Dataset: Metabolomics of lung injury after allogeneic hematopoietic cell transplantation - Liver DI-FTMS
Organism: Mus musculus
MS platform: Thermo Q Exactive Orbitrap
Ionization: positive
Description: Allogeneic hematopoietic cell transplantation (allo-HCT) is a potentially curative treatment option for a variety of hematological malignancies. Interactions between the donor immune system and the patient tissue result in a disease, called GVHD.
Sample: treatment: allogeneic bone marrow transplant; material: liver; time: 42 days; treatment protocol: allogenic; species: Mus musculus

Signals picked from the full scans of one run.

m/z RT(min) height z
902.394 1.45 1.1e6 2
835.595 1.45 1.1e6 1
732.554 1.45 1.1e6 -
344.228 1.45 1.0e6 -
432.280 1.45 9.6e5 -
786.505 1.45 9.5e5 1
895.715 1.45 9.3e5 1
908.818 1.45 9.0e5 1
893.699 1.45 8.8e5 1
871.749 1.45 8.2e5 -
300.202 1.45 7.6e5 -
680.480 1.45 7.0e5 -
368.425 1.45 6.3e5 -
883.755 1.45 6.1e5 -
888.765 1.45 6.1e5 -
599.390 1.45 5.9e5 -
932.790 1.45 5.8e5 -
886.786 1.45 5.7e5 -
900.814 1.45 5.7e5 -
860.770 1.45 5.5e5 -
799.627 1.45 5.3e5 -
837.619 1.45 4.6e5 -
857.803 1.54 2.4e6 -
202.078 1.63 7.5e6 1
239.149 1.80 1.2e5 -
195.123 1.80 1.2e5 -
261.131 1.89 3.4e5 -
202.078 2.45 5.0e6 1
782.570 2.45 3.3e6 -
203.086 2.45 5.8e5 -
850.786 2.45 4.8e5 -
735.572 2.45 2.4e5 -
883.756 2.45 1.4e5 -
806.559 2.45 9.1e4 -
784.566 2.45 7.8e4 -
921.772 2.74 1.1e6 -
903.809 2.83 4.9e6 1
388.394 2.91 8.1e7 1
849.764 2.91 4.1e6 -
865.827 2.91 1.6e6 -
794.627 2.91 1.2e6 -
947.787 2.91 1.1e6 -
821.741 2.91 1.1e6 -
792.550 2.91 9.5e5 1
908.778 2.91 7.7e5 -
910.822 2.91 6.6e5 -
879.733 2.91 6.1e5 -
895.711 2.91 5.8e5 -
284.331 3.00 1.8e7 1
438.503 3.00 5.9e6 1
850.775 3.00 5.7e6 -
452.519 3.00 5.5e6 1
480.550 3.00 5.1e6 1
494.566 3.00 4.8e6 1
466.535 3.00 4.8e6 1
920.770 3.00 4.6e6 -
522.597 3.00 3.8e6 1
895.758 3.00 3.2e6 -
410.472 3.00 3.0e6 1
424.488 3.00 2.9e6 1
768.554 3.00 2.8e6 1
396.456 3.00 2.7e6 1
550.629 3.00 2.6e6 1
792.603 3.00 1.6e6 -
909.831 3.00 1.6e6 1
903.799 3.00 1.4e6 1
820.738 3.00 1.2e6 -
508.582 3.00 1.2e6 -
312.362 3.00 1.2e6 -
382.441 3.00 1.0e6 -
899.877 3.00 9.6e5 -
797.638 3.00 8.0e5 -
368.425 3.00 6.1e5 -
831.573 3.00 5.1e5 -
951.811 3.09 9.1e5 -
173.449 3.09 9.1e5 -
919.870 3.09 8.4e5 -
742.538 3.09 5.9e5 -
904.816 3.18 3.6e6 1
895.714 3.18 9.0e5 1
915.859 3.18 8.4e5 -
894.703 3.18 7.7e5 -
938.757 3.18 4.9e5 -
870.755 3.27 9.9e6 -
921.773 3.27 4.2e6 -
815.617 3.27 1.9e6 -
910.830 3.27 1.6e6 1
879.741 3.27 1.5e6 1
908.818 3.27 1.0e6 -
821.620 3.27 9.7e5 -
914.840 3.27 8.1e5 -
743.533 3.27 5.7e5 -
909.786 3.36 1.0e6 -
239.149 3.36 8.2e5 -
911.828 3.36 7.2e5 -
782.559 3.36 7.0e5 -
903.741 3.36 5.9e5 -
823.644 3.45 6.6e5 -
895.758 3.54 3.8e6 1
887.820 3.54 3.1e6 -
